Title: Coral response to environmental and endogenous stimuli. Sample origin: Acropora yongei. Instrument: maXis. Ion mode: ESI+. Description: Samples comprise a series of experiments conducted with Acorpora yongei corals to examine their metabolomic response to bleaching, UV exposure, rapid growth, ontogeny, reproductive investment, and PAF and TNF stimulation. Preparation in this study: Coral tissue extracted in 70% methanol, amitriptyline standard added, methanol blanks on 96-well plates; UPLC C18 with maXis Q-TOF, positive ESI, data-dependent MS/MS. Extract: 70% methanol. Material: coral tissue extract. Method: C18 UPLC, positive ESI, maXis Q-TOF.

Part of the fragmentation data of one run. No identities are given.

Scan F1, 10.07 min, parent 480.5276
         mz  norm. int.
=======================
   477.2699         696
   437.3411         910
   415.1440         803
   330.0110         892
   256.2925         892
   251.0886         731
   242.2805         803
   237.1165         767
   226.9614         999
   200.9543         767

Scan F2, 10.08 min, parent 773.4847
         mz  norm. int.
=======================
   497.1786         107
   449.2809         105
   430.9140         236
   362.9293         556
   336.9285         123
   294.9383         153
   226.9523         999
   185.1278         103
   184.0758         175
   158.9697         215

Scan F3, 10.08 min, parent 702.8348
         mz  norm. int.
=======================
   699.5574         119
   633.5039          84
   627.4673          89
   561.3773          84
   432.9052          94
   430.9198         169
   362.9246         365
   294.9389         341
   226.9502         999
   158.9627         155

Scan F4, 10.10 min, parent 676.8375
         mz  norm. int.
=======================
   674.4440         217
   673.4390         265
   576.4788         178
   472.9081         271
   404.9200         618
   337.9403         161
   336.9283         999
   306.9022         200
   227.0128         164
   226.9529         223

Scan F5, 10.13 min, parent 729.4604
         mz  norm. int.
=======================
   581.4371         508
   577.2601         622
   477.3619         491
   449.3440         508
   360.1689         483
   295.0674         508
   285.1024         467
   278.9229         467
   226.9481         999
   131.0907         557

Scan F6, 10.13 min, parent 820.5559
         mz  norm. int.
=======================
   604.3915         575
   577.4800         654
   430.9198         513
   421.1843         513
   379.9216         539
   369.8722         566
   362.9325         539
   226.9529         955
   215.0582         504
   158.9671         999

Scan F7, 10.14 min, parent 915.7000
         mz  norm. int.
=======================
   713.5279         117
   601.3619         112
   529.3945         114
   471.3718         110
   470.3651         518
   470.3210         139
   469.4336         127
   469.3594         999
   352.8752         105
   226.9486         614

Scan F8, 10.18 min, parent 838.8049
         mz  norm. int.
=======================
   836.6111         325
   640.3810         122
   566.8839         174
   498.9081         238
   431.9149         210
   430.9165         999
   362.9223         412
   295.9443         144
   294.9398         313
   226.9513         487

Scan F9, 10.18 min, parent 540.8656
         mz  norm. int.
=======================
   252.8757         155
   232.0587         158
   226.9497         216
   206.1552         174
   200.9516         999
   197.9686         152
   158.9621         250
   135.0040         161
   130.9886         180
   129.9815         247

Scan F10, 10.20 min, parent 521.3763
         mz  norm. int.
=======================
   519.5469         635
   519.4471         749
   358.2802         708
   295.1025         676
   252.8678         687
   226.9423         999
   220.1370         603
   219.1288         603
   206.1265         708
   184.9885         625

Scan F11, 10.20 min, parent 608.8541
         mz  norm. int.
=======================
   606.4717         188
   605.4729         177
   571.4242         203
   445.2499         158
   269.9629         141
   265.9572         208
   237.1093         145
   226.9509         231
   200.9506         999
   158.9608         171

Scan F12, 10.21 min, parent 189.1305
         mz  norm. int.
=======================
   176.1269         139
   172.0960         110
   161.1051         111
   150.1195         119
   149.1174         366
   145.0881         125
   135.0982         123
   134.0952         999
   129.1117         123
   121.0902         111
